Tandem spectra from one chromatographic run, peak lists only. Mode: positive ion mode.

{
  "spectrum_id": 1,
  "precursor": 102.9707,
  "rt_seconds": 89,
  "x": [84.960, 85.963, 102.970],
  "rel": [100, 7, 31]
}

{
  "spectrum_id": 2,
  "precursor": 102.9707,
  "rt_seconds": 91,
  "x": [84.959, 85.987, 86.981, 100.024, 102.968],
  "rel": [100, 27, 20, 24, 69]
}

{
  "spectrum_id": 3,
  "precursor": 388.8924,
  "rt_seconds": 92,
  "x": [233.899, 241.089, 316.848, 323.857, 324.373, 334.859, 338.896, 345.089, 352.875, 354.879, 368.882, 372.874, 378.876, 388.895],
  "rel": [46, 65, 41, 44, 52, 47, 46, 46, 75, 58, 100, 48, 39, 100]
}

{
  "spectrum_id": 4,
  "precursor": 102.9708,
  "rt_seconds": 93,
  "x": [79.015, 79.976, 84.960, 88.023, 90.018, 97.025, 100.033, 102.969],
  "rel": [25, 9, 100, 63, 23, 18, 21, 82]
}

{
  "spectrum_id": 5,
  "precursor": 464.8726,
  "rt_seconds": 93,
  "x": [301.301, 327.826, 332.866, 334.863, 350.865, 368.881, 370.368, 370.875, 374.818, 375.814, 428.863, 446.857, 447.856, 464.873],
  "rel": [24, 24, 39, 21, 35, 28, 26, 27, 47, 36, 43, 39, 22, 100]
}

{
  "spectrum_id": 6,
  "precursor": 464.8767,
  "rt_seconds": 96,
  "x": [282.867, 332.865, 350.883, 351.355, 356.811, 368.886, 374.823, 386.895, 392.833, 410.844, 411.833, 428.851, 446.861, 464.875],
  "rel": [21, 22, 21, 24, 32, 37, 62, 26, 23, 31, 19, 39, 36, 100]
}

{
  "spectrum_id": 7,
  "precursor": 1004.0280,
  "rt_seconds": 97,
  "x": [458.072, 626.020, 751.938, 790.004, 855.638, 871.107, 873.058, 879.123, 892.245, 928.941, 944.002, 944.503, 944.994, 945.991],
  "rel": [14, 4, 6, 12, 4, 11, 7, 10, 8, 9, 100, 6, 39, 4]
}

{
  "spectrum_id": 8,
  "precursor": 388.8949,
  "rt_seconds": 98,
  "x": [187.054, 256.889, 262.869, 296.844, 298.840, 309.904, 310.915, 314.862, 350.874, 368.887, 370.885, 372.889, 386.887, 388.897],
  "rel": [19, 25, 21, 20, 20, 21, 27, 24, 31, 20, 43, 28, 25, 100]
}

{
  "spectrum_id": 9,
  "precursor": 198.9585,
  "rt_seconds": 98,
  "x": [84.960, 97.990, 120.981, 134.936, 139.935, 170.954, 174.978, 180.957, 180.997, 182.988, 188.974, 189.067, 193.962],
  "rel": [58, 71, 58, 24, 100, 72, 80, 61, 33, 55, 51, 51, 86]
}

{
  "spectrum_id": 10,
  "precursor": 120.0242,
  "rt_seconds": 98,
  "x": [84.960, 91.027, 96.023, 102.011, 102.972],
  "rel": [100, 6, 5, 4, 31]
}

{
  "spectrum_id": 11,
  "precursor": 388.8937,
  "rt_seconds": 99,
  "x": [252.866, 290.904, 299.934, 303.224, 316.848, 320.865, 332.856, 341.383, 350.874, 352.874, 371.882, 372.888, 375.888, 386.899],
  "rel": [62, 70, 77, 67, 100, 70, 86, 66, 66, 94, 93, 89, 63, 78]
}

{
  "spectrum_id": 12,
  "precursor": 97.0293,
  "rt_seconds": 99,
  "x": [78.996],
  "rel": [100]
}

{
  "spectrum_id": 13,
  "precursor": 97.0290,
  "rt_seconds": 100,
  "x": [78.991, 87.002],
  "rel": [100, 48]
}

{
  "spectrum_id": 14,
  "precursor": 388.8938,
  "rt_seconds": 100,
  "x": [263.887, 306.858, 316.851, 335.875, 336.886, 340.412, 352.891, 354.894, 368.892, 370.877, 371.039, 371.882, 372.879, 388.891],
  "rel": [29, 35, 50, 33, 43, 33, 39, 41, 52, 67, 28, 33, 32, 100]
}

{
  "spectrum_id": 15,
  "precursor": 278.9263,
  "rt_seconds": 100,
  "x": [176.899, 194.907, 212.931, 214.926, 230.928, 232.940, 234.946, 239.936, 251.895, 266.952, 268.946, 269.926, 277.103, 278.929],
  "rel": [41, 47, 40, 50, 100, 69, 54, 59, 38, 54, 58, 40, 96, 61]
}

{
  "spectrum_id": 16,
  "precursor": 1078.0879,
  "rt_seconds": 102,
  "x": [157.050, 157.084, 157.949, 161.108, 774.637, 921.594, 943.998, 950.547, 984.578, 1009.539, 1033.994, 1035.908],
  "rel": [15, 100, 3, 4, 5, 14, 6, 6, 3, 3, 6, 5]
}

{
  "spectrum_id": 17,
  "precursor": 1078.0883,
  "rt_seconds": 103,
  "x": [157.047, 157.084, 158.088, 158.118, 159.088, 505.956, 751.229, 779.538, 916.591, 921.999, 961.959, 970.549, 997.938, 1014.028],
  "rel": [10, 100, 13, 9, 9, 8, 10, 17, 9, 14, 6, 7, 18, 6]
}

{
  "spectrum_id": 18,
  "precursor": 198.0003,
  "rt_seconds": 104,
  "x": [133.973, 134.945, 156.971, 174.969, 178.981, 180.944, 185.043, 198.002],
  "rel": [14, 14, 7, 53, 12, 12, 15, 100]
}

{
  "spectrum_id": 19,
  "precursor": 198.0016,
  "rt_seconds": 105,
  "x": [75.083, 102.972, 107.007, 111.115, 134.938, 152.953, 156.965, 173.984, 174.968, 174.986, 175.972, 192.983, 194.050, 198.003],
  "rel": [4, 17, 15, 5, 15, 12, 16, 13, 17, 24, 30, 13, 16, 100]
}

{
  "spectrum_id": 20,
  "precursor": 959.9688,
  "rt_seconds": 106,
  "x": [396.485, 456.245, 545.961, 635.207, 677.972, 750.706, 761.698, 837.644, 850.710, 877.726, 921.147, 951.804, 957.987, 959.975],
  "rel": [9, 5, 3, 2, 4, 5, 6, 2, 9, 7, 2, 2, 7, 100]
}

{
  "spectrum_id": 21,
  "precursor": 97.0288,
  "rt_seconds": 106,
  "x": [78.997],
  "rel": [100]
}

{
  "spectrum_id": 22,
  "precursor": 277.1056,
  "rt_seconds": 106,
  "x": [162.939, 188.981, 194.913, 196.918, 233.072, 234.952, 239.934, 242.920, 248.941, 252.961, 260.936, 266.960, 269.919, 277.106],
  "rel": [7, 6, 5, 7, 10, 20, 6, 9, 18, 26, 7, 25, 15, 100]
}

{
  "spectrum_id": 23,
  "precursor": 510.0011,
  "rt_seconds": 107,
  "x": [168.978, 263.116, 381.820, 415.963, 445.040, 451.988, 473.151, 485.839, 487.465, 497.964, 498.499, 502.800, 507.504, 507.983],
  "rel": [28, 26, 31, 32, 27, 23, 44, 28, 24, 23, 97, 35, 100, 26]
}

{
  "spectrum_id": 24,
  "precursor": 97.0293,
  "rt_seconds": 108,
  "x": [79.009, 81.283, 97.030],
  "rel": [21, 17, 100]
}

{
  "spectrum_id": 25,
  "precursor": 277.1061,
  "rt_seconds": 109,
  "x": [120.087, 194.910, 212.922, 230.931, 234.948, 248.940, 250.934, 251.076, 258.931, 260.910, 260.947, 266.951, 269.917, 277.108],
  "rel": [19, 35, 21, 33, 22, 26, 18, 17, 30, 30, 17, 41, 22, 100]
}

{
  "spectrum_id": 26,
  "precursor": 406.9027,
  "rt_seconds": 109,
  "x": [196.915, 205.919, 241.947, 284.869, 290.054, 296.845, 314.851, 329.865, 341.873, 342.371, 370.893, 371.875, 388.897, 392.173],
  "rel": [44, 45, 40, 38, 45, 41, 40, 40, 44, 53, 43, 38, 100, 43]
}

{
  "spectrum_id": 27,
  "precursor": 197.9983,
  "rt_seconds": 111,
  "x": [137.076, 150.047, 174.978, 175.969, 176.976, 177.949, 180.002, 184.955, 188.970, 194.906],
  "rel": [33, 8, 100, 32, 30, 61, 6, 38, 24, 37]
}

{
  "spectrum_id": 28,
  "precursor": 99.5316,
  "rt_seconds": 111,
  "x": [79.068, 80.991, 81.010, 88.024, 89.026, 97.028],
  "rel": [17, 18, 13, 100, 19, 58]
}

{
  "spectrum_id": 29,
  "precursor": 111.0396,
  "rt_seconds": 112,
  "x": [79.017, 88.023, 89.065, 97.029, 99.016],
  "rel": [53, 60, 5, 100, 29]
}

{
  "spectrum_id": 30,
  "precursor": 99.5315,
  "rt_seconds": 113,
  "x": [79.018, 80.993, 88.022, 97.030],
  "rel": [27, 21, 100, 85]
}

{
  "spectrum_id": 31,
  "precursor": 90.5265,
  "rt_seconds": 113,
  "x": [88.024, 90.523],
  "rel": [100, 25]
}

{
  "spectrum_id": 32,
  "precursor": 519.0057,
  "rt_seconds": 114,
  "x": [238.949, 277.927, 324.925, 343.783, 428.853, 431.944, 437.810, 440.815, 441.375, 459.449, 479.807, 483.783, 498.490, 507.498],
  "rel": [27, 24, 28, 25, 23, 39, 27, 25, 25, 25, 26, 25, 100, 68]
}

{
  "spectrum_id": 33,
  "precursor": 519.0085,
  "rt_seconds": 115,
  "x": [196.103, 196.956, 349.134, 363.356, 381.782, 394.156, 405.822, 406.689, 485.459, 498.495, 499.029, 507.501, 507.677, 507.997],
  "rel": [18, 17, 26, 17, 16, 17, 29, 16, 26, 40, 17, 100, 24, 30]
}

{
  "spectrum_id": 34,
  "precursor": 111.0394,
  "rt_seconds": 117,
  "x": [77.999, 79.018, 79.096, 87.992, 88.023, 88.123, 91.029, 97.031, 99.012, 106.850, 108.014, 108.041],
  "rel": [31, 70, 10, 33, 83, 10, 32, 100, 27, 5, 31, 4]
}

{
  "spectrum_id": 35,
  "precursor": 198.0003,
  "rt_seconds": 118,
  "x": [84.958, 116.928, 138.997, 156.973, 169.132, 170.966, 176.903, 176.984, 178.977, 180.946, 188.974, 194.912, 194.983],
  "rel": [44, 17, 50, 38, 31, 100, 31, 31, 39, 39, 41, 29, 38]
}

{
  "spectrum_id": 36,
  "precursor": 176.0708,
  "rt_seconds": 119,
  "x": [79.012, 96.992, 98.974, 106.992, 119.035, 123.038, 131.002, 154.059, 156.976, 157.976, 158.000, 158.969, 159.966, 176.070],
  "rel": [8, 4, 4, 4, 5, 6, 5, 10, 9, 4, 7, 5, 5, 100]
}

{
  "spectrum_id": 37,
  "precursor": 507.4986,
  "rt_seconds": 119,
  "x": [296.864, 332.864, 335.854, 390.863, 430.171, 436.756, 439.886, 440.825, 442.317, 442.909, 455.136, 464.883, 498.498, 507.498],
  "rel": [26, 17, 17, 22, 23, 17, 17, 17, 14, 16, 26, 16, 96, 100]
}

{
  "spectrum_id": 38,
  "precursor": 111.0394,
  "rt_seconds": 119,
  "x": [88.023, 88.157, 90.526, 98.513, 98.856, 99.532, 109.516],
  "rel": [35, 14, 93, 26, 16, 100, 26]
}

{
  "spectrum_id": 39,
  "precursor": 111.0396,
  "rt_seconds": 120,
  "x": [74.973, 79.019, 87.002, 88.022, 92.987, 97.027, 100.033, 104.905, 109.037, 111.036],
  "rel": [32, 28, 22, 100, 27, 91, 24, 19, 29, 5]
}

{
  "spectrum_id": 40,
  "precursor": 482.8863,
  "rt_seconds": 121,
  "x": [292.901, 296.846, 314.851, 314.878, 350.879, 368.885, 380.306, 392.837, 399.070, 428.850, 446.862, 453.533, 464.870, 465.874],
  "rel": [44, 58, 85, 41, 67, 43, 40, 76, 45, 86, 60, 40, 100, 68]
}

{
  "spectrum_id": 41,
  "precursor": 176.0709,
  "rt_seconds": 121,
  "x": [132.042, 135.132, 138.966, 141.047, 144.991, 146.051, 154.056, 155.053, 156.967, 158.966, 159.967, 167.066, 176.071],
  "rel": [4, 1, 4, 6, 7, 8, 29, 3, 6, 4, 4, 13, 100]
}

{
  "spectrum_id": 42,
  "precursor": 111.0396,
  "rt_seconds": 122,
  "x": [79.019, 88.025, 96.010, 97.027, 99.012, 100.032],
  "rel": [66, 100, 37, 71, 20, 29]
}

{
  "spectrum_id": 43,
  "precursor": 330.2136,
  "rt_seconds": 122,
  "x": [173.097, 189.115, 189.947, 191.975, 211.957, 242.937, 247.118, 280.902, 294.918, 295.920, 296.915, 312.924, 313.181, 313.925],
  "rel": [33, 35, 38, 29, 62, 30, 37, 31, 91, 42, 28, 100, 100, 42]
}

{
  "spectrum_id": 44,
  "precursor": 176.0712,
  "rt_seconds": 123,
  "x": [125.001, 132.046, 138.959, 141.962, 144.101, 146.045, 156.971, 158.007, 158.973, 159.988, 160.005, 166.070, 173.977],
  "rel": [92, 38, 48, 36, 39, 25, 78, 95, 100, 48, 42, 44, 14]
}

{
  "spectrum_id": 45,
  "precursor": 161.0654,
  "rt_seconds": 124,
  "x": [84.961, 100.992, 104.032, 108.961, 117.040, 119.003, 126.022, 126.043, 131.973, 139.052, 143.997, 145.017, 148.057, 161.065],
  "rel": [2, 1, 2, 1, 2, 3, 1, 7, 1, 19, 4, 1, 6, 100]
}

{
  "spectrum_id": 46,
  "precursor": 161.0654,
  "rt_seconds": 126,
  "x": [84.962, 100.989, 117.037, 119.002, 120.978, 125.988, 126.044, 139.051, 143.997, 148.057, 148.978, 149.044, 153.966, 161.065],
  "rel": [2, 2, 5, 1, 1, 2, 5, 15, 6, 4, 1, 1, 1, 100]
}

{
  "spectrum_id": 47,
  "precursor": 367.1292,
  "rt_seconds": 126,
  "x": [189.045, 207.056, 233.071, 251.080, 259.082, 277.096, 278.099, 295.108, 321.122, 322.125, 367.124],
  "rel": [4, 2, 10, 6, 2, 20, 2, 3, 100, 10, 2]
}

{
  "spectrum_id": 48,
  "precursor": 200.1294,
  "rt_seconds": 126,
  "x": [95.086, 140.105, 154.122, 158.979, 165.957, 173.933, 176.021, 176.979, 184.965, 185.133, 188.971, 191.942, 195.905, 200.131],
  "rel": [34, 19, 100, 15, 12, 34, 12, 17, 31, 21, 37, 20, 15, 79]
}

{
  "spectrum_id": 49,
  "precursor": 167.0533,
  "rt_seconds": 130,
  "x": [84.960, 106.037, 120.981, 125.987, 130.979, 138.992, 148.976, 153.038],
  "rel": [100, 7, 23, 14, 15, 15, 42, 25]
}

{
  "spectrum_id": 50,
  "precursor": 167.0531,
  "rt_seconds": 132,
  "x": [84.959, 85.963, 102.985, 120.977, 130.963, 148.973, 151.097, 165.095],
  "rel": [100, 23, 20, 9, 42, 24, 23, 4]
}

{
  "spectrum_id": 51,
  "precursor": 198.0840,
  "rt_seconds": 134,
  "x": [100.990, 154.057, 156.038, 156.970, 157.971, 158.976, 161.963, 167.066, 174.989, 176.042, 176.073, 176.980, 192.999, 198.085],
  "rel": [5, 8, 5, 7, 4, 5, 5, 11, 18, 6, 29, 8, 10, 100]
}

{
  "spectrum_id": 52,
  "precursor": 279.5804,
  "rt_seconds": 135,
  "x": [179.078, 179.129, 185.084, 185.905, 200.950, 204.910, 207.875, 236.947, 239.930, 245.898, 262.926, 268.076, 269.925, 277.073],
  "rel": [38, 40, 100, 40, 37, 52, 48, 44, 74, 42, 46, 44, 43, 42]
}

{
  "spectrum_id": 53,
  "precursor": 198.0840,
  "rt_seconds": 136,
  "x": [88.953, 123.040, 140.959, 145.055, 165.046, 174.986, 175.101, 176.069, 176.988, 178.977, 180.101, 181.035, 194.905, 198.086],
  "rel": [11, 13, 17, 16, 25, 27, 6, 29, 9, 13, 17, 21, 12, 100]
}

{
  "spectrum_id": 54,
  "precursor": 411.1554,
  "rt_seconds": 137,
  "x": [189.042, 207.056, 233.071, 234.071, 251.080, 277.094, 321.125, 365.148, 365.202, 366.150, 367.156, 406.904],
  "rel": [7, 4, 9, 3, 10, 9, 8, 100, 2, 13, 2, 2]
}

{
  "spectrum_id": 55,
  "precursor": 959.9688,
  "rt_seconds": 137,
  "x": [349.190, 438.191, 768.977, 773.204, 783.311, 784.202, 795.776, 814.640, 818.706, 819.618, 850.285, 928.688, 957.988, 959.961],
  "rel": [9, 10, 10, 11, 16, 13, 10, 7, 9, 10, 13, 10, 7, 100]
}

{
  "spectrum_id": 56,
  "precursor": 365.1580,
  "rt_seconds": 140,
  "x": [110.072, 159.087, 193.941, 238.895, 295.845, 303.091, 306.911, 322.915, 333.027, 336.909, 340.902, 356.852, 363.167, 365.157],
  "rel": [5, 5, 5, 4, 5, 4, 3, 4, 4, 7, 4, 5, 12, 100]
}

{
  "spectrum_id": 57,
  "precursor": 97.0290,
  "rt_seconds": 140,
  "x": [78.996, 79.011],
  "rel": [76, 100]
}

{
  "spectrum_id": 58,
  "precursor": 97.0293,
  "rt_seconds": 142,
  "x": [78.997],
  "rel": [100]
}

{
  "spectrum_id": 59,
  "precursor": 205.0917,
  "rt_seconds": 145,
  "x": [100.991, 126.050, 139.050, 146.933, 152.059, 161.066, 162.070, 163.024, 170.965, 177.045, 183.078, 185.970, 189.042, 205.091],
  "rel": [1, 1, 1, 1, 1, 14, 1, 1, 1, 1, 23, 1, 1, 100]
}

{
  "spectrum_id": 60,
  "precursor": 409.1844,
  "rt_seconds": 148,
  "x": [160.083, 196.917, 223.923, 247.829, 284.870, 341.872, 347.004, 351.373, 356.198, 377.264, 388.898, 399.356, 407.187, 409.183],
  "rel": [2, 2, 3, 3, 2, 5, 3, 3, 3, 3, 5, 3, 12, 100]
}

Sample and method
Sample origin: Homo sapiens
MS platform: maXis
Study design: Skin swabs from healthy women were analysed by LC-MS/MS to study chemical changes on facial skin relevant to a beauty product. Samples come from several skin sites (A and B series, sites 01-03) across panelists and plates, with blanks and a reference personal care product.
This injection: method: C18 reverse phase, ESI positive, maXis; clinical group: healthy; extract: ethanol-water 1:1; material: facial skin swab
Title: Shiseido skin samples
